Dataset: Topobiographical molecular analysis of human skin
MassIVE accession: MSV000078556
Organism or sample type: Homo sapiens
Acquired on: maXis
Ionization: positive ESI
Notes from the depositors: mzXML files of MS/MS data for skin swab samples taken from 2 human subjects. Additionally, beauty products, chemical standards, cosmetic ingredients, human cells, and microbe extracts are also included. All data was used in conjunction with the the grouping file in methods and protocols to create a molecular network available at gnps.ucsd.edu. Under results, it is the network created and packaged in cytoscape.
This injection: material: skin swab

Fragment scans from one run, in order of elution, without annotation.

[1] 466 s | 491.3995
strong (>30%): 482.860 483.363 485.338
medium (5-30%): 120.080 124.078 133.085 177.110 221.136 289.170 309.187 313.318 333.187 358.342 370.741 371.234 373.210 427.360 474.347 474.849 483.862 483.924 484.357 485.840 486.342
weak (<5%): 102.069 144.076 291.272 382.723

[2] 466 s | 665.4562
strong (>30%): 107.085 125.097 143.088 149.061 177.105 187.033 203.105 204.112 219.099 228.128 239.155 249.187 271.168 321.290 349.112 388.337 439.204 445.254 477.328 517.319 525.281 545.336 559.889 561.810 584.489 645.489 657.414 657.959

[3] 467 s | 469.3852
strong (>30%): 460.847 461.350 463.324
medium (5-30%): 133.085 177.109 221.141 340.209 348.725 351.203 427.322 452.334 461.848 462.349 463.828 464.325
weak (<5%): 166.087 254.142 276.153 317.700 340.708 351.705 357.330 371.224 428.323 438.833 466.402 467.439

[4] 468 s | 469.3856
strong (>30%): 460.849 461.348 463.325 463.824
medium (5-30%): 131.070 133.084 153.162 223.238 225.259 254.144 318.708 340.211 340.708 348.724 349.741 351.201 351.701 427.320 428.319 439.333 449.324 452.334 461.848 462.847 464.331 466.371 467.354 467.395

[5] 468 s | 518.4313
strong (>30%): 177.091 227.127 245.138 313.274 483.371
medium (5-30%): 97.101 105.034 125.095 131.086 142.112 178.093 189.116 228.132 229.130 236.953 243.123 246.140 255.172 288.165 314.276 327.302 453.201 481.352 482.363 484.371 485.374 499.380 506.885

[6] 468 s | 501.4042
strong (>30%): 227.126 245.138 313.274 314.278 483.367
medium (5-30%): 107.086 113.055 123.044 125.096 162.905 177.089 189.110 195.130 208.122 209.118 228.126 240.239 243.123 246.143 271.112 315.268 377.199 405.356 415.326 481.358 482.251 483.081 484.369

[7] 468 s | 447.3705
strong (>30%): 438.834 439.334 441.312 441.814
medium (5-30%): 141.128 155.099 177.111 199.125 210.115 221.143 252.164 254.141 313.312 318.196 318.699 326.711 327.715 329.186 329.680 344.765 357.340 377.216 430.322 430.828 439.833 440.334 442.314 445.365

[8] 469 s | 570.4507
strong (>30%): 133.086 561.913 562.409 562.905 564.879 568.471
medium (5-30%): 124.996 134.085 135.093 155.188 178.118 189.116 222.141 233.136 233.164 311.323 313.274 339.283 364.201 381.134 384.284 400.796 422.798 435.300 494.390 537.411 567.363 568.700

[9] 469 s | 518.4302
strong (>30%): 177.091 227.127 245.138 483.367
medium (5-30%): 97.104 178.094 228.131 243.124 246.140 313.273 314.278 377.199 481.351 482.347 484.369 485.364
weak (<5%): 123.046 171.102 189.113 221.136 244.127 321.162 396.232 411.155

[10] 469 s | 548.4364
strong (>30%): 133.085 177.110 265.159 399.319 417.332 539.891 540.394 542.366
medium (5-30%): 117.092 124.118 161.121 208.955 221.137 273.135 286.275 338.368 349.179 406.270 407.255 415.251 418.350 453.866 484.327 537.006 539.495 540.337 544.551 545.348

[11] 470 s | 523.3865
strong (>30%): 517.882 521.213
medium (5-30%): 109.101 123.044 133.086 169.987 195.126 201.016 215.065 228.132 283.122 298.174 309.194 318.226 339.287 399.176 443.307 480.271 485.366 489.355 498.354 507.426 509.386 518.385 518.887 520.008 521.350 521.857

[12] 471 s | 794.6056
strong (>30%): 790.619 791.618
medium (5-30%): 117.069 131.111 133.088 178.099 197.117 203.082 210.183 215.130 222.141 263.061 311.305 356.180 365.227 413.258 444.294 501.288 611.908 685.167 746.343 774.609 782.592 788.521 791.522 791.565 792.625 793.008
